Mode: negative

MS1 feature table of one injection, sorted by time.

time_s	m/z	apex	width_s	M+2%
1222	469.134	1.5e3	21	-
1225	401.146	9.9e3	18	-
1225	583.205	5.6e3	14	-
1225	537.199	4.0e3	14	-
1225	739.212	3.1e3	17	-
1227	894.223	2.7e3	14	-
1229	872.242	9.1e3	12	-
1229	579.231	4.3e3	15	-
1229	413.044	2.8e3	21	-
1229	553.167	1.8e3	14	-
1229	777.225	1.7e3	16	-
1231	485.178	7.5e3	16	-
1231	734.226	4.6e3	24	-
1231	755.243	4.0e3	16	-
1231	452.005	3.1e3	16	-
1231	657.011	3.1e3	19	-
1231	619.022	2.5e3	16	-
1231	743.280	2.1e3	14	-
1231	438.066	1.7e3	14	-
1233	724.181	1.1e4	16	-
1233	967.488	1.0e4	11	16
1233	839.274	7.2e3	9	-
1233	353.593	6.7e3	11	-
1233	741.263	5.9e3	19	-
1233	797.155	4.6e3	11	-
1233	443.058	4.5e3	19	-
1233	663.029	4.1e3	19	73
1233	577.051	3.7e3	11	-
1233	437.048	3.6e3	14	-
1233	531.184	3.5e3	14	-
1233	791.137	3.4e3	9	-
1233	745.141	3.2e3	9	-
1233	454.997	3.0e3	14	-
1233	364.584	2.9e3	7	-
1233	756.207	2.8e3	11	-
1233	751.148	2.4e3	9	-
1233	760.097	1.9e3	9	-
1233	451.058	1.6e3	16	-
1234	489.064	1.1e4	19	-
1234	411.047	1.0e4	16	-
1234	483.047	9.1e3	19	-
1234	389.065	9.0e3	16	32
1234	117.697	7.3e3	16	-
1234	551.034	4.6e3	21	-
1234	351.073	4.2e3	30	-
1234	437.042	3.6e3	16	-
1234	433.015	3.2e3	16	-
1234	763.246	3.1e3	16	-
1234	435.013	3.1e3	16	-
1234	210.538	3.0e3	16	-
1234	235.731	3.0e3	11	-
1234	391.044	2.6e3	16	-
1234	707.155	2.5e3	19	-
1234	599.034	2.5e3	19	-
1234	467.081	2.4e3	12	-
1234	739.284	2.4e3	14	-
1234	456.995	2.4e3	19	-
1234	659.008	2.4e3	14	-
1234	1183.423	2.3e3	16	-
1234	792.167	1.9e3	21	-
1234	724.999	1.8e3	16	-
1234	187.535	1.8e3	14	-
1234	505.030	1.7e3	8	-
1234	315.109	1.5e3	19	-
1234	417.008	1.5e3	8	-
1236	557.051	2.8e3	21	-
1236	415.010	2.7e3	16	-
1236	539.236	2.6e3	16	-
1239	162.954	3.0e3	317	-
1239	711.214	1.7e3	20	-
1241	689.232	3.4e3	13	-
1243	609.205	2.0e3	12	-
1246	457.099	1.1e4	14	-
1246	423.151	2.9e3	14	-
1246	341.088	2.1e3	14	-
1246	525.087	1.6e3	12	-
1250	684.246	3.7e3	19	-
1250	609.134	2.5e3	14	-
1250	723.309	2.5e3	12	-
1250	167.568	1.6e3	22	-
1253	635.182	8.8e3	14	-
1253	403.123	8.1e3	17	-
1253	1001.283	8.1e3	37	13
1253	555.105	5.9e3	17	64
1253	741.159	5.8e3	14	54
1253	359.135	5.1e3	14	-
1253	557.165	4.2e3	14	-
1253	577.087	3.4e3	19	-
1253	381.141	3.4e3	17	-
1253	671.278	3.1e3	12	-
1253	521.188	2.9e3	17	-
1253	471.110	2.6e3	19	-
1253	579.084	2.5e3	17	-
1253	703.171	1.8e3	17	-
1253	693.260	1.6e3	12	-
1253	371.112	1.5e3	17	-
1255	497.131	5.2e3	12	-
1255	759.238	4.8e3	49	-
1255	439.087	3.0e3	15	-
1255	500.137	2.5e3	28	-
1257	601.148	6.3e3	18	47
1257	495.171	5.1e3	18	-
1257	381.177	3.6e3	16	-
1257	545.064	2.8e3	17	-
1257	417.154	2.6e3	16	-
1257	730.290	2.2e3	12	-
1257	575.074	2.2e3	28	-
1257	393.081	2.2e3	17	-
1257	385.151	2.0e3	18	-
1257	547.061	1.9e3	14	-
1257	563.159	1.8e3	12	-
1260	355.104	1.0e4	61	-
1260	755.208	5.0e3	11	-
1260	401.110	4.2e3	28	-
1260	423.092	2.0e3	25	-
1260	569.210	1.9e3	56	-
1263	673.308	4.7e3	14	-
1263	248.961	2.7e3	400	-
1263	577.072	1.8e3	18	-
1263	363.167	1.7e3	23	-
1266	619.190	2.1e3	13	-
1269	365.182	2.2e3	16	-
1271	160.957	4.8e3	382	-
1271	623.185	4.2e3	13	-
1271	419.156	1.9e3	17	-
1273	389.182	7.6e3	20	-
1273	635.258	4.3e3	15	-
1276	559.166	7.0e3	16	-
1276	665.143	5.7e3	16	54
1276	389.146	1.9e3	19	-
1276	591.130	1.8e3	14	-
1276	627.153	1.6e3	16	-
1278	607.137	1.2e4	16	56
1278	629.119	7.5e3	16	63
1278	775.342	7.5e3	11	-
1278	193.584	6.2e3	16	-
1278	523.142	5.6e3	16	-
1278	736.277	5.3e3	16	-
1278	423.143	4.1e3	16	-
1278	797.324	3.8e3	11	-
1278	445.172	3.5e3	20	-
1278	758.259	2.9e3	16	-
1278	129.056	2.9e3	21	-
1278	445.126	2.9e3	16	-
1278	481.149	1.9e3	16	-
1278	409.148	1.9e3	16	-
1278	585.113	1.8e3	16	-
1278	697.107	1.8e3	16	-
1278	433.208	1.6e3	16	-
1280	469.193	3.1e3	16	-
1280	517.125	3.0e3	16	-
1280	760.241	1.9e3	46	-
1282	351.072	5.8e3	23	-
1282	419.060	1.5e3	16	-
1285	341.088	5.2e3	16	-
1287	553.215	2.5e3	14	-
1287	539.235	2.0e3	17	-
1292	740.200	1.1e4	17	-
1292	762.182	2.1e3	12	-
1292	226.979	2.0e3	212	-
1292	593.247	1.6e3	30	-
1295	472.147	6.4e3	20	-
1295	540.134	1.7e3	20	-
1297	403.162	2.6e3	15	-
1297	646.112	1.6e3	18	-
1297	385.188	1.6e3	27	-
1297	274.166	1.5e3	15	-
1302	637.199	4.0e3	15	-
1302	743.175	2.6e3	15	-
1302	361.151	2.2e3	15	-
1302	728.274	1.5e3	140	-
1305	559.181	2.1e3	15	-
1307	1001.284	9.3e3	12	15
1307	673.146	4.0e3	33	58
1307	500.137	3.8e3	12	-
1307	371.099	2.1e3	20	-
1310	734.299	5.4e3	33	-
1310	561.152	2.3e3	31	-
1310	465.114	2.0e3	23	-
1312	421.164	6.1e3	31	31
1312	567.169	4.7e3	20	-
1312	215.597	3.9e3	23	-
1312	143.732	1.9e3	18	-
1312	817.391	1.7e3	13	-
1312	489.153	1.6e3	28	-
1312	467.112	1.6e3	20	-
1312	475.220	1.5e3	26	-
1318	580.263	6.5e3	46	-
1318	354.938	5.0e3	519	-
1318	450.236	4.0e3	16	-
1318	503.053	3.8e3	21	-
1318	397.076	3.7e3	21	-
1318	539.236	2.9e3	18	-
1318	505.050	2.8e3	21	-
1318	609.152	2.6e3	36	-
1318	632.194	2.1e3	21	-
1320	827.227	2.5e3	11	-
1320	491.142	1.8e3	62	-
1323	457.170	3.9e3	16	-
1323	427.183	3.4e3	21	-
1323	363.167	3.0e3	16	-
1323	631.135	1.5e3	31	-
1326	740.200	1.3e4	15	-
1326	536.178	7.9e3	13	-
1326	490.173	4.9e3	13	-
1326	762.182	2.7e3	13	-
1326	604.167	2.5e3	15	-
1326	710.143	1.7e3	10	-
1326	611.149	1.7e3	13	-
1326	391.198	1.5e3	13	-
1326	385.151	1.5e3	21	-
1328	701.229	1.6e3	18	-
1331	633.242	8.7e3	18	-
1333	351.130	9.3e3	23	-
1333	643.062	3.0e3	18	-
1333	419.118	1.9e3	23	-
1335	575.074	1.3e4	18	64
1335	469.097	1.1e4	18	11
1335	423.092	7.2e3	18	-
1335	704.215	5.7e3	18	-
1335	391.081	4.6e3	18	-
1335	177.552	3.1e3	18	-
1335	537.084	3.1e3	15	-
1335	645.059	2.4e3	15	-
1335	757.222	2.1e3	12	-
1335	118.369	1.5e3	15	-
1335	393.078	1.5e3	20	-
1338	613.237	1.7e3	10	-
1340	375.071	2.7e3	15	-
1340	421.076	2.0e3	21	-
1343	295.140	6.1e3	18	-
1343	605.086	5.1e3	16	58
1343	431.121	4.9e3	21	-
1343	337.151	4.7e3	16	-
1343	499.108	3.9e3	16	-
1343	674.196	2.4e3	13	-
1343	734.226	1.7e3	16	-
1343	421.092	1.7e3	16	-
1343	679.248	1.6e3	16	-
1343	192.558	1.6e3	13	-
1346	727.249	5.7e3	13	-
1346	453.102	4.2e3	26	-
1351	321.156	2.4e3	17	-
1351	775.234	1.5e3	12	-
1354	609.206	1.6e3	17	-
1360	351.073	5.4e3	20	-
1363	222.956	3.2e3	651	-
1366	486.197	3.8e3	30	-
1366	482.187	2.5e3	16	-
1366	638.180	1.6e3	25	63
1371	741.284	1.7e3	19	-
1373	423.152	2.8e3	16	-
1373	623.293	2.2e3	14	-
1373	460.163	2.0e3	19	-
1373	1136.667	1.8e3	325	-
1382	633.242	9.4e3	16	-
1382	559.130	6.1e3	17	-
1382	665.107	5.3e3	19	59
1382	727.248	2.8e3	17	-
1382	740.201	2.1e3	11	-
1382	613.228	1.9e3	11	-
1382	293.088	1.6e3	14	-
1384	481.113	2.0e3	17	-
1384	353.146	2.0e3	19	-
1390	729.261	1.8e3	14	-
1390	755.264	1.8e3	19	-
1390	539.236	1.7e3	16	-
1393	757.258	2.5e3	14	-
1393	521.189	1.5e3	19	-
1395	460.914	5.6e3	513	-
1395	658.795	5.0e3	38	-
1395	1270.576	1.6e3	11	-
1398	389.182	2.3e3	16	-
1398	711.252	2.2e3	46	-
1401	385.151	4.3e3	19	-
1401	641.174	1.7e3	13	-
1401	355.104	1.7e3	24	-
1401	439.183	1.6e3	13	-
1403	207.060	3.5e3	213	-
1403	627.243	2.0e3	16	-
1406	665.174	3.1e3	13	-
1406	1148.702	2.1e3	529	-
1409	659.297	3.5e3	35	-
1409	587.236	3.2e3	16	-
1409	435.188	2.4e3	22	-
1412	567.231	1.7e3	16	-
1414	1262.566	2.1e3	35	-
1417	605.085	2.1e3	19	-
1417	499.108	1.5e3	19	-
1419	385.115	1.1e4	16	-
1419	529.155	4.0e3	19	-
1419	431.120	3.7e3	19	-
1419	635.132	3.7e3	19	69
1419	453.103	2.0e3	19	-
1419	370.115	1.9e3	22	-
1422	415.162	1.8e3	19	-
1422	539.236	1.6e3	19	-
1422	583.205	1.6e3	54	-
1422	451.139	1.5e3	19	-
1428	579.231	4.9e3	17	-
1428	356.935	3.3e3	367	-
1428	755.264	2.4e3	14	-
1430	603.224	2.3e3	17	-
1430	530.189	1.8e3	16	-
1433	288.947	9.1e3	1043	-
1433	787.270	5.3e3	14	-
1433	585.094	2.2e3	14	-
1433	426.135	1.9e3	547	-
1436	1340.584	9.6e3	11	-
1436	1262.564	4.2e3	14	60
1436	162.954	3.3e3	135	-
1436	613.148	2.9e3	17	-
1436	746.279	2.4e3	16	-
1436	1226.588	2.3e3	11	-
1436	1319.659	2.2e3	146	-
1436	1448.555	1.8e3	11	-
1436	1446.558	1.6e3	11	-
1436	615.145	1.6e3	17	-
1439	471.210	4.9e3	17	-
1439	507.171	3.1e3	17	-
1439	393.178	2.0e3	17	-
1441	521.189	2.1e3	22	-
1444	337.094	4.6e3	55	-
1447	490.173	1.8e3	14	-
1447	655.239	1.6e3	14	-
1447	536.179	1.5e3	22	-
1449	419.110	2.5e3	49	-
1449	907.217	1.7e3	43	-
1452	727.248	2.3e3	16	-
1455	711.253	1.0e4	13	7
1458	509.225	5.5e3	19	-
1460	1158.397	3.2e3	47	22
1460	307.140	2.4e3	19	-
1460	442.927	2.3e3	487	-
1466	365.183	2.0e3	17	-
1469	583.206	5.3e3	17	-
1469	440.930	4.4e3	509	-
1472	471.150	7.6e3	17	-
1472	335.078	3.8e3	20	-
1472	623.133	3.1e3	17	55
1472	645.116	2.7e3	17	62
1472	539.138	1.7e3	17	-
1472	201.581	1.6e3	17	-
1472	752.276	1.6e3	17	-
1474	757.260	2.8e3	14	-
1477	662.181	1.1e4	16	-
1477	696.175	2.0e3	16	-
1480	471.210	4.4e3	17	-
1482	419.110	4.2e3	17	-
1482	461.168	1.6e3	16	-
1482	875.208	1.6e3	17	36
1486	907.218	3.0e3	14	-
1486	453.103	2.7e3	17	-
1486	1188.407	1.9e3	19	-
1488	385.115	1.1e4	19	-
1488	605.086	2.0e3	22	-
1491	579.231	4.2e3	19	-
1491	431.121	3.1e3	19	-
1491	416.908	2.2e3	509	-
1494	271.068	3.7e3	234	-
1494	491.178	1.7e3	21	-
1494	1137.666	1.6e3	302	-
1494	759.819	1.5e3	8	-
1496	304.113	2.2e3	205	-
1499	431.193	7.4e3	21	-
1499	391.162	2.9e3	21	-
1499	605.158	1.8e3	18	-
1499	660.162	1.7e3	31	-
1499	499.180	1.5e3	18	-
1501	160.957	5.4e3	190	-
1501	290.944	1.7e3	281	-
1504	486.197	4.2e3	34	-
1504	371.099	2.4e3	15	-
1504	1312.589	2.2e3	29	-
1504	680.288	1.9e3	18	-
1506	551.147	4.4e3	21	61
1506	445.170	3.4e3	18	-
1509	1188.408	3.1e3	13	21
1515	1158.396	1.1e4	11	19
1515	619.227	2.1e3	19	-
1517	405.081	4.4e3	19	-
1517	579.046	2.3e3	19	-
1517	557.064	2.0e3	13	51
1517	403.162	1.8e3	19	-
1525	794.822	7.5e3	14	-
1525	714.822	3.5e3	16	-
1525	847.811	3.3e3	11	-
1525	594.279	2.9e3	35	-
1525	755.813	2.6e3	14	-
1525	737.825	2.3e3	11	-
1525	509.226	1.6e3	19	-
1525	380.416	1.5e3	8	-
1528	1344.617	3.8e3	11	-
1528	741.192	3.4e3	47	-
1531	625.143	2.4e3	13	-
1531	574.174	1.6e3	141	-
1533	276.921	2.2e3	507	-
1533	422.925	1.8e3	279	-
1533	295.046	1.7e3	13	-
1536	335.078	5.7e3	18	-
